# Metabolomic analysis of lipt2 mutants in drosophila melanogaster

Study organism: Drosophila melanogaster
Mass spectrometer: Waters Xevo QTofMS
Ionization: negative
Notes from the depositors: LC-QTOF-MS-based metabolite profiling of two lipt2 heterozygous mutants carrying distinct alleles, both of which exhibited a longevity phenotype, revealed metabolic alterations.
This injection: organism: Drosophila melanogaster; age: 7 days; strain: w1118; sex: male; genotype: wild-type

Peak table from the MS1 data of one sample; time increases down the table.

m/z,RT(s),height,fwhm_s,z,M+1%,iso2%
156.991,1141,5.1e1,34,-,-,-
119.035,1143,2.5e1,36,-,-,-
202.989,1146,3.6e1,27,-,-,-
118.921,1148,1.7e1,7,-,-,-
156.991,1151,4.7e1,28,-,-,-
119.036,1152,2.3e1,29,-,-,-
142.977,1158,1.8e1,24,-,-,-
112.986,1159,2.1e1,20,-,-,-
240.969,1168,1.6e1,13,-,-,-
202.988,1169,3.2e1,29,-,-,-
118.920,1172,2.3e1,20,-,-,-
240.973,1173,1.6e1,9,-,-,-
119.031,1176,2.1e1,6,-,-,-
118.917,1179,1.6e1,6,-,-,-
112.988,1180,2.1e1,8,-,-,-
142.979,1183,1.7e1,13,-,-,-
112.987,1187,2.3e1,11,-,-,-
112.984,1191,1.9e1,11,-,-,-
